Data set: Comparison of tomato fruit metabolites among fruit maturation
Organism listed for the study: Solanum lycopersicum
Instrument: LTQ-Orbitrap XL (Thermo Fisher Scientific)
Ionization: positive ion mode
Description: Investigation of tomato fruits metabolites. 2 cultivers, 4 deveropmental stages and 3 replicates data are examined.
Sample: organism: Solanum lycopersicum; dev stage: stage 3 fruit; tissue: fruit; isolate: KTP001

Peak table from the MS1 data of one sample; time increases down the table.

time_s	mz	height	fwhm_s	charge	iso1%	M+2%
5350	199.286	4.3e4	45	-	-	-
5350	378.027	3.7e4	39	-	-	-
5354	810.916	2.2e5	750	-	-	-
5369	235.168	3.8e4	16	-	-	-
5369	235.191	3.4e4	57	-	-	-
5371	199.288	3.8e4	10	-	-	-
5377	235.177	1.3e5	21	-	-	-
5385	199.293	3.5e4	6	-	-	-
5389	235.168	3.7e4	12	-	-	-
5391	199.291	3.6e4	20	-	-	-
5395	717.555	4.4e4	754	-	-	-
5399	576.556	4.7e4	33	-	-	-
5401	235.173	4.7e4	10	-	-	-
5403	537.535	5.1e4	30	1	35	-
5416	556.442	8.9e4	855	-	-	-
5418	811.418	9.2e4	114	1	15	-
5420	468.389	9.8e4	884	-	-	-
5422	684.203	1.7e5	16	1	48	32
5426	199.293	3.8e4	27	-	-	-
5432	235.176	1.1e5	57	-	-	-
5434	235.169	4.8e4	24	-	-	-
5434	235.190	4.5e4	18	-	-	-
5436	235.184	1.2e5	41	-	-	-
5436	541.450	6.1e4	853	-	-	-
5444	608.268	5.7e4	786	-	-	-
5471	235.185	1.3e5	33	-	-	-
5475	584.473	2.1e5	957	-	-	-
5475	702.536	1.6e5	855	1	41	-
5475	1124.681	1.1e5	752	-	-	-
5475	424.363	6.3e4	900	-	-	-
5475	497.424	5.7e4	855	-	-	-
5475	453.398	4.9e4	544	-	-	-
5489	199.296	4.4e4	22	-	-	-
5491	327.146	3.5e4	29	-	-	-
5501	235.185	1.6e5	8	1	11	-
5501	199.298	4.2e4	12	-	-	-
5507	1072.308	3.5e4	18	1	105	76
5509	235.187	5.4e4	16	-	-	-
5519	235.190	4.1e4	61	-	-	-
5525	235.188	4.5e4	29	-	-	-
5536	235.176	9.8e4	27	-	-	-
5536	378.044	3.5e4	25	-	-	-
5540	408.368	6.7e4	992	-	-	-
5540	333.300	4.1e4	788	-	-	-
5540	199.300	3.6e4	33	-	-	-
5544	199.301	3.7e4	31	-	-	-
5556	235.184	1.3e5	45	-	-	-
5562	540.447	2.0e5	965	-	-	-
5564	309.004	1.2e5	3218	1	8	-
5568	199.302	4.0e4	8	-	-	-
5581	526.431	2.6e5	965	-	-	-
5581	102.091	2.1e5	98	-	-	-
5581	236.178	5.7e4	542	-	-	-
5581	1125.685	4.4e4	685	-	-	-
5587	235.184	1.5e5	10	-	-	-
5589	235.189	4.4e4	51	-	-	-
5589	199.300	3.6e4	16	-	-	-
5601	235.176	1.0e5	24	-	-	-
5603	378.044	3.7e4	37	-	-	-
5613	235.172	3.9e4	47	-	-	-
5615	311.995	2.6e5	4023	-	-	-
5615	199.302	3.7e4	16	-	-	-
5617	235.175	1.0e5	27	-	-	-
5632	235.176	1.3e5	10	-	-	-
5632	378.044	4.4e4	37	-	-	-
5632	790.589	4.2e4	821	-	-	-
5632	439.382	4.1e4	853	-	-	-
5638	658.510	2.0e5	855	-	-	-
5660	758.222	7.1e4	24	1	58	46
5666	235.187	6.2e4	25	-	-	-
5672	102.091	2.3e5	204	-	-	-
5672	672.526	1.5e5	951	-	-	-
5678	496.421	1.8e5	965	-	-	-
5678	394.353	7.9e4	750	-	-	-
5678	483.408	6.7e4	947	-	-	-
5678	364.342	3.4e4	748	-	-	-
5680	236.178	6.1e4	247	-	-	-
5680	151.035	5.6e4	732	-	-	-
5681	199.304	3.7e4	31	-	-	-
5685	732.547	3.7e4	505	-	-	-
5689	1123.678	1.7e5	750	-	-	-
5689	381.035	1.2e5	2729	-	-	-
5689	746.562	9.3e4	855	-	-	-
5689	600.468	8.9e4	860	-	-	-
5689	615.487	8.2e4	855	-	-	-
5689	585.476	6.8e4	851	-	-	-
5689	1119.726	6.5e4	758	-	-	-
5693	235.185	1.1e5	33	-	-	-
5695	235.177	1.1e5	24	-	-	-
5697	199.305	3.7e4	41	-	-	-
5707	818.914	4.5e4	75	-	-	-
5709	810.415	2.5e5	752	-	-	-
5711	1102.699	5.9e4	959	-	-	-
5711	811.919	3.9e4	20	-	-	-
5713	199.307	3.9e4	12	-	-	-
5731	199.309	4.1e4	16	-	-	-
5738	336.202	3.8e4	717	-	-	-
5738	235.169	3.5e4	14	-	-	-
5748	199.307	3.6e4	31	-	-	-
5760	235.184	1.2e5	14	-	-	-
